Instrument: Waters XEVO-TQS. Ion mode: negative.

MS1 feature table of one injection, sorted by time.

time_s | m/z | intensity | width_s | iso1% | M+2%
21 | 180.023 | 3.7e6 | 24 | - | -
21 | 364.715 | 2.4e6 | 18 | - | -
24 | 61.643 | 4.7e6 | 21 | - | -
24 | 364.843 | 4.5e6 | 18 | - | -
24 | 62.283 | 2.8e6 | 13 | - | -
24 | 178.422 | 2.4e6 | 13 | - | -
26 | 200.701 | 3.0e6 | 21 | - | -
26 | 224.133 | 2.1e6 | 21 | - | -
29 | 61.515 | 3.2e6 | 18 | - | -
42 | 223.301 | 1.1e7 | 43 | - | -
42 | 297.434 | 1.1e7 | 22 | - | -
42 | 224.069 | 1.1e7 | 43 | - | -
42 | 225.669 | 1.0e7 | 49 | - | -
42 | 221.572 | 9.4e6 | 33 | - | -
42 | 221.508 | 8.4e6 | 56 | - | -
45 | 224.005 | 1.2e7 | 43 | - | -
45 | 201.086 | 9.1e6 | 25 | - | -
45 | 200.958 | 7.4e6 | 16 | - | -
45 | 221.316 | 5.8e6 | 49 | - | -
45 | 298.842 | 5.5e6 | 33 | - | -
47 | 212.225 | 8.3e6 | 56 | - | -
47 | 301.147 | 5.2e6 | 17 | - | -
50 | 212.289 | 1.2e7 | 80 | - | -
50 | 294.681 | 1.2e7 | 25 | - | -
50 | 294.745 | 1.1e7 | 25 | - | -
50 | 223.429 | 1.1e7 | 41 | - | -
50 | 303.259 | 1.1e7 | 22 | - | -
50 | 294.425 | 1.0e7 | 20 | - | -
50 | 294.617 | 1.0e7 | 25 | - | -
50 | 294.553 | 1.0e7 | 27 | - | -
50 | 294.489 | 1.0e7 | 22 | - | -
50 | 303.195 | 1.0e7 | 17 | - | -
50 | 304.028 | 9.5e6 | 27 | - | -
50 | 294.297 | 9.1e6 | 22 | - | -
50 | 301.467 | 8.8e6 | 22 | - | -
50 | 301.723 | 8.8e6 | 25 | - | -
50 | 305.756 | 8.8e6 | 25 | - | -
50 | 294.233 | 8.4e6 | 20 | - | -
50 | 305.692 | 8.3e6 | 30 | - | -
50 | 305.820 | 7.8e6 | 27 | - | -
50 | 301.787 | 7.6e6 | 22 | - | -
50 | 216.258 | 6.7e6 | 46 | - | -
50 | 301.595 | 6.5e6 | 27 | - | -
50 | 301.211 | 6.4e6 | 27 | - | -
50 | 316.703 | 6.2e6 | 22 | - | -
50 | 302.043 | 6.2e6 | 14 | - | -
50 | 225.541 | 6.1e6 | 67 | - | -
50 | 304.092 | 6.0e6 | 25 | - | -
50 | 306.012 | 6.0e6 | 25 | - | -
50 | 310.237 | 5.8e6 | 27 | - | -
50 | 301.339 | 5.2e6 | 35 | - | -
50 | 292.249 | 5.1e6 | 14 | - | -
54 | 314.270 | 1.2e7 | 25 | - | -
54 | 208.064 | 1.2e7 | 25 | - | -
54 | 207.808 | 1.2e7 | 35 | - | -
54 | 207.616 | 1.2e7 | 30 | - | -
54 | 312.990 | 1.1e7 | 46 | - | -
54 | 294.361 | 1.0e7 | 20 | - | -
54 | 207.552 | 9.5e6 | 30 | - | -
54 | 216.322 | 9.4e6 | 62 | - | -
54 | 305.628 | 9.1e6 | 22 | - | -
54 | 314.142 | 8.6e6 | 27 | - | -
54 | 305.372 | 8.4e6 | 20 | - | -
54 | 292.953 | 8.3e6 | 27 | - | -
54 | 207.488 | 8.2e6 | 35 | - | -
54 | 292.569 | 8.1e6 | 20 | - | -
54 | 310.365 | 8.0e6 | 27 | - | -
54 | 301.979 | 7.9e6 | 17 | - | -
54 | 305.500 | 7.9e6 | 25 | - | -
54 | 305.564 | 7.8e6 | 22 | - | -
54 | 301.851 | 7.6e6 | 27 | - | -
54 | 303.131 | 7.6e6 | 20 | - | -
54 | 305.244 | 7.6e6 | 35 | - | -
54 | 293.081 | 7.6e6 | 41 | - | -
54 | 305.948 | 7.6e6 | 22 | - | -
54 | 292.825 | 7.4e6 | 33 | - | -
54 | 292.441 | 7.4e6 | 30 | - | -
54 | 292.889 | 7.4e6 | 33 | - | -
54 | 316.575 | 7.2e6 | 14 | - | -
54 | 313.118 | 7.2e6 | 22 | - | -
54 | 305.308 | 7.1e6 | 27 | - | -
54 | 293.017 | 7.0e6 | 27 | - | -
54 | 292.633 | 6.9e6 | 35 | - | -
54 | 292.377 | 6.9e6 | 22 | - | -
54 | 305.436 | 6.8e6 | 25 | - | -
54 | 314.078 | 6.8e6 | 22 | - | -
54 | 316.383 | 6.8e6 | 20 | - | -
54 | 151.213 | 6.6e6 | 75 | - | -
54 | 301.915 | 6.6e6 | 27 | - | -
54 | 301.659 | 6.3e6 | 22 | - | -
54 | 301.531 | 6.2e6 | 25 | - | -
54 | 296.410 | 6.1e6 | 22 | - | -
54 | 208.192 | 6.1e6 | 41 | - | -
54 | 296.346 | 5.8e6 | 20 | - | -
54 | 316.511 | 5.8e6 | 22 | - | -
54 | 316.767 | 5.7e6 | 25 | - | -
54 | 316.447 | 5.6e6 | 25 | - | -
54 | 292.184 | 5.4e6 | 22 | - | -
54 | 225.413 | 5.3e6 | 59 | - | -
54 | 401.331 | 5.3e6 | 17 | - | -
